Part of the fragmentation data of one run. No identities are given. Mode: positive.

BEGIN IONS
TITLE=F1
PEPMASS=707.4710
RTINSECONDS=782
707.4710 999
117.0969 68
531.3156 68
318.1333 66
197.1617 56
643.3843 56
496.2957 46
183.0781 44
671.1326 44
629.5436 41
393.0686 36
682.5236 36
180.1382 34
215.1422 34
291.2272 34
591.3690 34
696.3232 34
643.4351 32
END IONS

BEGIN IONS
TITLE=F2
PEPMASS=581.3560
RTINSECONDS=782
554.3573 999
131.0839 885
443.0631 863
564.2877 863
147.0678 749
211.0623 749
59.0518 636
172.0971 636
371.1649 636
493.2457 613
331.1855 590
350.2114 567
255.2415 545
553.3273 545
457.3621 522
557.0368 522
205.0600 500
457.3145 500
END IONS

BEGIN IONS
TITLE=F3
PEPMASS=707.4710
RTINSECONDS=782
707.4731 999
561.4207 188
631.3896 104
663.4473 99
563.3860 91
429.2680 81
403.3072 73
117.0582 68
73.0218 63
337.2991 63
691.3807 63
452.2410 60
690.5504 55
394.2033 52
465.3241 52
511.8098 52
124.1190 50
671.6490 50
END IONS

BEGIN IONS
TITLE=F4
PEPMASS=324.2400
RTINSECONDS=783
171.1047 999
294.1301 999
265.0866 952
283.0555 859
217.1974 789
265.1258 789
284.2726 697
182.0475 627
199.1432 581
284.2964 581
285.0976 557
253.0947 534
186.1270 511
310.1559 488
184.1130 464
266.1898 464
283.2616 464
310.2383 464
END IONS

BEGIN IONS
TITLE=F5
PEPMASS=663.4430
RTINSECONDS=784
663.4441 999
399.3210 180
428.2930 109
231.1457 89
282.1867 80
634.3709 77
257.1107 72
382.2847 69
387.3398 69
628.4954 69
608.3654 66
227.0900 63
495.2766 63
520.9537 63
257.1808 60
608.3922 60
320.1750 57
551.3187 57
END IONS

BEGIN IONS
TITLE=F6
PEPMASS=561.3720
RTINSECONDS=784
561.3690 999
207.1390 401
519.1281 352
253.1890 303
312.3268 270
295.2294 254
515.2429 237
465.3128 229
501.4796 213
188.0806 172
255.1679 172
479.3163 172
341.1999 164
384.3188 164
526.4436 164
162.0578 155
139.0385 147
248.1305 147
END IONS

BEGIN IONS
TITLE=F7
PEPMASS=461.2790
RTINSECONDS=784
211.1139 999
281.1999 491
281.1848 401
298.8190 97
225.1299 77
352.2839 72
415.2830 72
285.1991 70
294.2251 55
335.8053 53
421.2694 52
55.0558 50
84.0857 48
212.1217 48
170.9681 44
175.0770 42
199.1105 42
420.1323 40
END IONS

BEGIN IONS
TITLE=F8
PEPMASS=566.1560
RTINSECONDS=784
357.1197 999
327.3531 884
265.1183 864
504.0969 826
442.8071 730
443.7876 691
237.1117 672
525.1310 615
89.0672 596
446.4384 557
137.0996 538
84.0850 480
299.1366 461
404.7506 461
466.8037 461
525.4007 461
282.3011 423
420.0029 403
END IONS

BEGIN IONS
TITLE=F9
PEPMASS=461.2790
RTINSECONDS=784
211.1143 999
281.1895 459
282.1966 106
212.1226 83
212.1142 74
225.1272 64
282.2074 57
83.0840 56
282.1791 46
END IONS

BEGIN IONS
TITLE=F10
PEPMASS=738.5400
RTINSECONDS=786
738.5486 999
518.2481 49
654.4139 49
618.4222 42
624.1667 40
636.4789 40
477.0136 31
440.3612 30
395.1333 28
710.4908 27
END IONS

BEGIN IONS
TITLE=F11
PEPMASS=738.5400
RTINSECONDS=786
373.2549 999
391.2198 975
641.4032 880
421.7749 666
509.4159 547
283.2585 523
283.2743 523
461.3161 523
329.2660 500
339.2495 500
230.9247 476
710.5789 476
702.4891 452
712.4648 452
233.1433 428
465.3586 428
END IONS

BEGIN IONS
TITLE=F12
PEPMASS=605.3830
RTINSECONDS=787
605.3856 999
345.2322 468
389.2649 302
400.7597 280
309.2014 268
300.1512 154
596.9163 137
193.0836 120
292.2147 120
515.4088 120
109.0708 114
348.2132 114
582.5303 114
269.1440 108
327.2025 108
233.2016 103
268.2508 103
567.1016 103
END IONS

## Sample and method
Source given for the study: cover crops
Preparation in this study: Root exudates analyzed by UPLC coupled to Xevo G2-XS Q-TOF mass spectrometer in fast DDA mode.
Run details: material: root exudate
Study: CoverCrop RootExudates LCMS/MS DDA
Repository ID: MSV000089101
